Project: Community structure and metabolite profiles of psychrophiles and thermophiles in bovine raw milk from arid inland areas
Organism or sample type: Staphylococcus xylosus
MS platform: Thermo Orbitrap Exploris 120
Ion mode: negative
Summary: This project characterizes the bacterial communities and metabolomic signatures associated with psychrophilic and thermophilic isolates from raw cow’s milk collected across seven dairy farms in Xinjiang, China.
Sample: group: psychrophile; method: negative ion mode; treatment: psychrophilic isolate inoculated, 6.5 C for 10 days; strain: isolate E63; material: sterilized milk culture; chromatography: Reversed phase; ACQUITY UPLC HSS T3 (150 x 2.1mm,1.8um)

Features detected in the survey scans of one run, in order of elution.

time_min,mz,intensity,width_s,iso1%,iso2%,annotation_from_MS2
6.92,681.453,3.2e5,1,-,-,
6.92,487.344,3.0e5,3,42,-,
6.93,503.379,6.1e6,2,34,-,
6.93,723.982,4.3e5,13,-,-,
6.93,507.353,2.9e5,3,-,-,
6.94,628.463,2.8e6,3,42,-,
6.94,565.361,2.6e5,6,-,-,
6.94,549.358,2.1e5,15,-,-,
6.94,503.079,2.6e5,2,-,-,
6.95,495.352,1.9e6,2,34,-,
6.95,539.356,1.1e6,2,30,33,
6.95,475.344,3.2e5,3,-,-,
6.95,798.574,2.3e5,10,-,-,
6.95,583.121,2.1e5,2,-,-,
6.95,579.144,2.1e5,15,-,-,
6.96,600.432,1.1e6,2,32,-,
6.96,573.441,3.2e5,3,-,-,
6.96,503.397,4.0e6,4,32,-,
6.96,708.474,3.0e6,2,44,12,
6.96,519.373,1.3e6,2,39,-,
6.96,560.437,2.8e5,3,-,-,
6.96,700.496,1.9e5,25,-,-,
6.97,665.469,9.5e5,2,34,-,
6.97,574.416,2.3e5,2,-,-,
6.97,337.188,1.0e6,2,21,-,
6.97,291.182,4.1e5,2,-,-,
6.97,297.048,2.6e5,7,-,-,
6.98,625.416,4.6e6,2,42,11,
6.98,634.474,4.1e6,3,40,9,
6.98,690.500,4.6e5,3,43,-,
6.98,293.159,3.0e5,2,-,-,
6.98,658.474,2.2e5,4,-,-,
6.98,114.934,1.9e6,9,-,-,
6.98,116.923,2.9e5,9,-,-,
6.98,589.414,2.2e5,2,-,-,
6.99,590.447,1.3e7,2,35,8,C32H64NO6S-
6.99,734.489,7.0e5,2,54,26,
7.00,604.463,1.1e7,2,38,9,
7.00,642.479,2.1e6,4,37,9,
7.00,469.212,3.5e5,25,-,-,
